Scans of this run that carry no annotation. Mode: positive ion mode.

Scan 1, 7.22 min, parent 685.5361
strong (>30%): 133.091 683.458 177.119 89.062
medium (5-30%): 221.147 85.104 315.302 178.123 685.536 127.151 682.475 117.096 134.095 683.939

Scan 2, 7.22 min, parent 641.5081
strong (>30%): 639.432 133.091 177.120 89.062
medium (5-30%): 221.148 85.104 117.095 127.152 134.095 406.271 183.216 87.045 99.120 113.135

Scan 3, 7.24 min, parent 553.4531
strong (>30%): 551.378 133.091 89.062 177.120
medium (5-30%): 85.104 134.095 371.244 71.087
weak (<5%): 333.204 111.122 327.219 221.149 113.136 87.046

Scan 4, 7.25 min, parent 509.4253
strong (>30%): 507.348 133.092 89.062
medium (5-30%): 177.120 85.103 327.213 134.094 362.246
weak (<5%): 333.199 283.187 340.232 507.249 362.741 375.210

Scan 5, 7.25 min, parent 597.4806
strong (>30%): 133.091 595.404 177.119 89.063
medium (5-30%): 85.104 415.274 221.147 117.096 111.120 71.088 113.136 99.120 134.095 87.047

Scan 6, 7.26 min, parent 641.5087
strong (>30%): 133.091 89.062 177.119 639.432
medium (5-30%): 85.104 134.095 221.147 362.249 117.096 384.259 227.248 459.299 127.153
weak (<5%): 99.119

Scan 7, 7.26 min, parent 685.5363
strong (>30%): 133.091 177.119 89.063
medium (5-30%): 683.459 221.147 85.104 117.096 685.532 113.136 127.152 315.305 175.104 362.248 503.330

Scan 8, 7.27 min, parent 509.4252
strong (>30%): 133.091 507.348 89.062 177.119
medium (5-30%): 85.104 362.246 327.213 134.092 333.200 340.235 71.086 221.145 274.190 283.186

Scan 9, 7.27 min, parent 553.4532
strong (>30%): 133.091 89.062 551.377 177.118
medium (5-30%): 85.104 318.216 127.154 371.239 134.096 327.215
weak (<5%): 113.135 333.205 509.427 221.148

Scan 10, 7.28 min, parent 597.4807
strong (>30%): 133.091 89.062 177.120
medium (5-30%): 595.403 85.104 221.150 134.095 117.095 111.122 99.119 71.088 113.135
weak (<5%): 127.153 371.245

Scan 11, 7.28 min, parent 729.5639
strong (>30%): 133.091 177.119 89.062
medium (5-30%): 221.148 183.219 113.136 315.304 727.479 131.076 175.105 134.093 178.121 127.154 117.094

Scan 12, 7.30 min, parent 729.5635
strong (>30%): 133.091 177.119 89.063
medium (5-30%): 221.147 85.104 183.219 117.097 127.153 175.102 134.094 178.123 271.273 99.121 87.046

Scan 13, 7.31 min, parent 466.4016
strong (>30%): 133.091 89.062 177.119
medium (5-30%): 463.321 85.104 333.204 283.189 464.327 289.172 296.204 419.241 318.216 239.159 144.082

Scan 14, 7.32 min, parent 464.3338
strong (>30%): 133.091 89.063 177.119
medium (5-30%): 283.187 85.104 71.087 239.159 333.207 252.179 289.175 274.188 97.105 195.134 375.214

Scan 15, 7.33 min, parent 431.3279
strong (>30%): 429.336
medium (5-30%): 428.288 428.791
weak (<5%): 133.090 89.063

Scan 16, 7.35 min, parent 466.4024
strong (>30%): 133.091 89.062 177.119
medium (5-30%): 85.104 71.087 283.186 195.131 111.119 134.095 289.174 333.203 239.159 450.372
weak (<5%): 97.106

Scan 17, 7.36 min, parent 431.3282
strong (>30%): 429.337
medium (5-30%): 428.289 428.790
weak (<5%): 133.092 89.062

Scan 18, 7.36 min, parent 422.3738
strong (>30%): 133.091 89.062 239.159
medium (5-30%): 85.103 177.120 71.087 274.190 134.097 195.131 289.177 111.119 240.164 252.176
weak (<5%): 375.210

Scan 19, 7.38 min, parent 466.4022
strong (>30%): 89.063 133.091 177.119
medium (5-30%): 85.103 283.186 71.088 134.094 107.075 450.374 195.133 239.157
weak (<5%): 289.176 90.065 113.136

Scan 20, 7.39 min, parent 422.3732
strong (>30%): 133.091 89.063
medium (5-30%): 239.158 85.104 71.088 177.119 151.101 195.132 274.193 99.120 219.010 86.110 113.135 90.067

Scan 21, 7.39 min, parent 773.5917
strong (>30%): 133.091 89.063 177.119
medium (5-30%): 183.218 221.148 117.095 127.152 85.104 227.248 113.136 134.095 773.588 315.304 271.275

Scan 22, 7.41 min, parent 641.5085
strong (>30%): 133.090 89.062 177.119
medium (5-30%): 85.103 183.217 134.095 127.152 117.096 340.234 113.137 221.148 71.088 325.213
weak (<5%): 227.246

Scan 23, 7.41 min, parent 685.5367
strong (>30%): 133.091 89.062 177.119
medium (5-30%): 183.218 85.104 127.153 134.096 117.094 221.147 113.137 271.274 99.120 227.247 315.301

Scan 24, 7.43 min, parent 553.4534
strong (>30%): 133.091 89.062 177.120
medium (5-30%): 340.233 85.104 371.245 183.218 134.094 340.734 327.217 113.136 221.147 99.121
weak (<5%): 117.094

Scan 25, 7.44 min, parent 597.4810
strong (>30%): 133.091 89.062 177.120
medium (5-30%): 384.261 183.219 85.104 384.764 221.146 134.093 117.094 113.137 127.153 71.088 415.270

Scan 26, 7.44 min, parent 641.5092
strong (>30%): 133.091 89.062 177.120
medium (5-30%): 428.290 183.218 85.104 134.095 428.790 117.097 127.154 271.275 221.149 87.047 340.234

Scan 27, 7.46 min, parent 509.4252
strong (>30%): 133.091 296.205 89.062 177.120
medium (5-30%): 296.707 85.104 327.214 71.087 134.094 274.190 183.219 283.187 507.329 113.136

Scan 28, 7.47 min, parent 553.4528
strong (>30%): 133.091 89.063 177.120 340.234
medium (5-30%): 85.104 183.218 340.732 371.242 127.152 134.094 318.219 113.137 71.088 327.212

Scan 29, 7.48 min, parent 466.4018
strong (>30%): 133.091 89.063 180.997 177.120 252.178
medium (5-30%): 85.104 283.188 199.007 239.160 161.071 162.986 134.095 71.088 153.001

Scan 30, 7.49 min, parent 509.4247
strong (>30%): 133.091 89.062 296.204
medium (5-30%): 177.120 85.103 327.212 71.088 296.707 134.095 274.191 283.186 90.065 183.218 178.123

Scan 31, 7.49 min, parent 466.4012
strong (>30%): 133.091 89.062 180.997
medium (5-30%): 177.119 252.176 85.104 283.186 71.088 239.158 199.008 134.095 90.066 195.131 113.137

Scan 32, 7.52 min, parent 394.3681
strong (>30%): 133.090 195.131 89.062
medium (5-30%): 151.104 85.103 177.116 71.088 377.348 196.133 140.042 230.165 157.111 251.087

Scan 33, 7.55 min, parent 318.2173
strong (>30%): 318.218 251.088 207.062 277.106
medium (5-30%): 227.112 233.078 161.072 149.065 150.067 183.086 163.035 205.100 189.051 296.203

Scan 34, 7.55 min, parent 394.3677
strong (>30%): 133.090 195.132 89.064 85.104
medium (5-30%): 159.121 151.100 157.109 71.086

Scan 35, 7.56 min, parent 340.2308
strong (>30%): 340.232 298.287 163.082 105.037
medium (5-30%): 251.091 280.272 207.063 277.106 233.080 161.071 142.165 249.127 318.216 321.140

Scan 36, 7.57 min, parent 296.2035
strong (>30%): 296.204 251.089 207.062 161.070
medium (5-30%): 163.033 277.106 233.078 181.045 205.097 225.073 183.086 189.053 274.190 139.060

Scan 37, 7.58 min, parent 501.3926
strong (>30%): 501.392
weak (<5%): 443.352 499.378 444.351 274.190 451.211

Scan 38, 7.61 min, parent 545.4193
strong (>30%): 545.419
weak (<5%): 543.405 487.375 503.343

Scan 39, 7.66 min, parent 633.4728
strong (>30%): 633.473
weak (<5%): 631.456 630.253 591.395 631.266

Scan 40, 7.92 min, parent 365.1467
strong (>30%): 365.147
weak (<5%): 243.104

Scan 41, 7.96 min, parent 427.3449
strong (>30%): 427.349
medium (5-30%): 381.326 382.329
weak (<5%): 273.234 243.184 179.074 151.082 125.099 225.083 381.289 425.353 147.122 107.080 109.104

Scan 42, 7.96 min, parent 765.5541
strong (>30%): 765.554
medium (5-30%): 449.316 450.317 451.280 337.114
weak (<5%): 763.494 763.549 452.286 133.090 338.112 326.186 762.522 762.583

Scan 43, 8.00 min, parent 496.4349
strong (>30%): 493.343 494.344
medium (5-30%): 439.207 133.088 283.180 383.144
weak (<5%): 493.259 89.063 177.116

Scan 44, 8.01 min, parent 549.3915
strong (>30%): 549.390
medium (5-30%): 546.421 547.375 547.424 337.113
weak (<5%): 546.360 545.422 381.191 421.236

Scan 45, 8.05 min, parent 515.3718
strong (>30%): 515.374
medium (5-30%): 513.384 477.346
weak (<5%): 457.356 512.373 478.350

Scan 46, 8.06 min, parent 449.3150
strong (>30%): 449.315
weak (<5%): 447.252 447.294

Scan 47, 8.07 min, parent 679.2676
strong (>30%): 365.146 337.114 677.497
medium (5-30%): 366.150 338.116
weak (<5%): 367.153

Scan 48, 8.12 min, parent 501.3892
strong (>30%): 501.389
weak (<5%): 499.362 498.295 499.299

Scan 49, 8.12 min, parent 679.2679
strong (>30%): 365.145 677.496 337.113
medium (5-30%): 366.149 338.120
weak (<5%): 367.154

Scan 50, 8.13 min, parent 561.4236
strong (>30%): 559.394
medium (5-30%): 117.093
weak (<5%): 157.126 175.138

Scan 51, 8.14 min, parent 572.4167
strong (>30%): 569.415 337.113 570.421 389.263 313.203 563.389 117.094
medium (5-30%): 261.117 175.137 447.296 365.148 255.165 429.300 505.335

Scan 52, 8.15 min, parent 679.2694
strong (>30%): 365.146 337.113
medium (5-30%): 677.497 366.149 338.117
weak (<5%): 367.147 677.428

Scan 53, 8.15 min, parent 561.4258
strong (>30%): 559.393
medium (5-30%): 87.048 558.368 175.137
weak (<5%): 233.182 251.134 117.092

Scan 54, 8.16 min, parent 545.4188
strong (>30%): 545.417
medium (5-30%): 337.116
weak (<5%): 543.402 542.416 133.089

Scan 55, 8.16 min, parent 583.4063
strong (>30%): 583.407
weak (<5%): 483.379 581.415 133.090 177.117 227.131 89.060 580.402 581.366 580.348 277.077 153.095 285.292

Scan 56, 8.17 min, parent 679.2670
strong (>30%): 365.145 337.114
medium (5-30%): 366.149 677.496 338.117
weak (<5%): 367.153

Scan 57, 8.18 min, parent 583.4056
strong (>30%): 583.407 263.002
medium (5-30%): 264.006 235.007 180.993 483.380 580.400 265.010 133.087 581.415
weak (<5%): 216.993 152.999 181.997 219.006

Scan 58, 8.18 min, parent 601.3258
strong (>30%): 601.326 315.105
medium (5-30%): 545.263 527.251 259.041 179.074 471.189 499.256
weak (<5%): 316.109 501.271 546.261 599.427 528.253 443.193

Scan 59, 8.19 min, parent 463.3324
strong (>30%): 461.336 463.335
medium (5-30%): 135.120 199.030

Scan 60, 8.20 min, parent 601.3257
strong (>30%): 601.326 315.105
medium (5-30%): 259.041 527.252 545.262 179.074 499.256 471.187 316.108 501.272 546.265
weak (<5%): 528.255 443.194 500.260

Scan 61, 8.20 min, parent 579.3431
strong (>30%): 263.003 180.994 235.006
medium (5-30%): 244.991 319.066 199.005 219.011 264.006 449.204 237.058 216.995 152.998 393.140 162.983

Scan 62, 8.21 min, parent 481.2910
strong (>30%): 481.289
medium (5-30%): 425.222

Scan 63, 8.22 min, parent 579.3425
strong (>30%): 263.002 180.994 235.007
medium (5-30%): 244.991 319.066 264.006 219.011 199.005 216.995 237.058 152.998 162.983 449.205 393.140

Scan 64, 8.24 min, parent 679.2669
strong (>30%): 365.146 337.114
medium (5-30%): 366.150 338.117
weak (<5%): 677.494 581.264 637.313

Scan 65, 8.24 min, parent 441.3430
strong (>30%): 423.341 123.118 285.200 109.103 424.339 438.523 217.200
medium (5-30%): 425.350 439.332 217.172

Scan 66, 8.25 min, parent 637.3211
strong (>30%): 581.257 637.320 393.095 582.260 525.193
medium (5-30%): 337.032 526.196 147.121 583.264 394.099 469.129
weak (<5%): 239.053 338.036 295.117

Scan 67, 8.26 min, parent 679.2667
strong (>30%): 365.146 581.255 337.113 637.322
medium (5-30%): 366.148 582.260 638.322 525.193 393.097 338.116 337.035
weak (<5%): 677.494 639.328 526.191

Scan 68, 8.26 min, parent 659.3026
strong (>30%): 659.303 657.469
weak (<5%): 656.452 657.364 583.254 581.258 639.326 583.217

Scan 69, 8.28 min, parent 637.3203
strong (>30%): 581.256 393.096 637.320 525.193 582.259
medium (5-30%): 337.031 147.119 526.197 394.099 583.264 469.126
weak (<5%): 239.053 338.035 295.116

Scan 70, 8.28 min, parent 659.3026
strong (>30%): 659.302 657.469
weak (<5%): 337.109 136.068 657.372 656.456 583.259

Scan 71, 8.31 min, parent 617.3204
strong (>30%): 617.320 540.020
medium (5-30%): 315.106 614.448 615.451 478.000 269.141 476.004 558.027 179.072 561.254 456.005 259.040 389.177

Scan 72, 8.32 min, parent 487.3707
strong (>30%): 487.373
medium (5-30%): 485.357 485.393
weak (<5%): 485.298 211.096

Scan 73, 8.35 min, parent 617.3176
strong (>30%): 617.318 540.016
medium (5-30%): 315.106 561.257 269.144 478.000 614.442 558.029 389.179 615.451 455.998 259.041 393.978 543.242

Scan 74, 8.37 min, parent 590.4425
strong (>30%): 587.425 588.430
weak (<5%): 117.092 99.083 379.217 215.132 157.123 175.139 590.441 227.100 411.376 397.230 323.152

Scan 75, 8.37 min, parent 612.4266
strong (>30%): 612.426
weak (<5%): 315.103 609.352 609.419 610.432 561.252 269.142 180.991 389.182 610.354 487.176 283.271 317.176 179.075

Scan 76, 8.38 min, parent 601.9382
strong (>30%): 315.105 545.260 527.252 259.041 179.070 447.303
medium (5-30%): 505.348 117.092 599.423 389.260 365.148 471.185 175.138 563.392

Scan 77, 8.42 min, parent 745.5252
strong (>30%): 745.524
weak (<5%): 743.532 743.487 742.525 309.286 310.288

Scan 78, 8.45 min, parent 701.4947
strong (>30%): 701.495
weak (<5%): 365.142 699.500 310.293 699.434 117.094 659.300

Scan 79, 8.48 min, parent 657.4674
strong (>30%): 657.469
weak (<5%): 655.448 654.447 133.091 337.108 339.124

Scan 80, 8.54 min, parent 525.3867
strong (>30%): 525.386
medium (5-30%): 523.370
weak (<5%): 523.604 522.611

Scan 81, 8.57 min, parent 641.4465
strong (>30%): 641.447
weak (<5%): 639.427 305.165 638.437 337.118 117.093 325.211 638.395 447.304 313.208 563.382 365.349 389.253

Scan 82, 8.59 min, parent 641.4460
strong (>30%): 641.447
weak (<5%): 305.162 639.453 639.390 117.091 337.106 447.291 325.206 638.432 175.136 505.349 233.185 621.423 506.346

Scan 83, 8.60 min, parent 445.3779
strong (>30%): 443.346
medium (5-30%): 133.104 227.185 147.122 137.133 442.349 389.177

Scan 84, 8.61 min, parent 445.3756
strong (>30%): 443.342
medium (5-30%): 147.121 95.088 442.338 409.346 389.174 245.158 427.367 119.089
weak (<5%): 443.275

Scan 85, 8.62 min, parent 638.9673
strong (>30%): 325.207 337.110 389.261 447.300 505.351 621.419 305.166 635.423 636.423 157.126 175.135 637.424

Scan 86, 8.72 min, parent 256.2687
strong (>30%): 256.268
medium (5-30%): 84.083 238.256 228.901 133.975 115.964 95.087 70.065 83.084 239.261 98.097 112.113

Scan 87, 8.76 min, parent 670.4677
strong (>30%): 670.466
medium (5-30%): 667.525
weak (<5%): 668.529 667.435 668.422 175.130 331.218 157.102 325.201 337.114

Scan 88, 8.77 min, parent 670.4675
strong (>30%): 670.467
weak (<5%): 667.519 668.521 667.434 505.348 389.256 117.094 668.442 313.210 175.138 667.382 325.208 563.386 621.427

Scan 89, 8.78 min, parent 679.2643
strong (>30%): 365.143 337.112
medium (5-30%): 366.149 338.116
weak (<5%): 367.148 677.452 243.106 677.496

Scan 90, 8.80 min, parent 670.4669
strong (>30%): 670.467
weak (<5%): 667.518 667.411 407.210 447.304 668.518 389.259 668.414 117.096 505.352 175.135 621.437 563.384 599.305

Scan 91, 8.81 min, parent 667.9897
strong (>30%): 665.498 664.477 117.092 186.129 505.346 175.135 389.260 233.179 621.433 563.375 447.296 564.382 157.105
medium (5-30%): 365.138

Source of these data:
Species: Homo sapiens
Mass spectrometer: maXis
Preparation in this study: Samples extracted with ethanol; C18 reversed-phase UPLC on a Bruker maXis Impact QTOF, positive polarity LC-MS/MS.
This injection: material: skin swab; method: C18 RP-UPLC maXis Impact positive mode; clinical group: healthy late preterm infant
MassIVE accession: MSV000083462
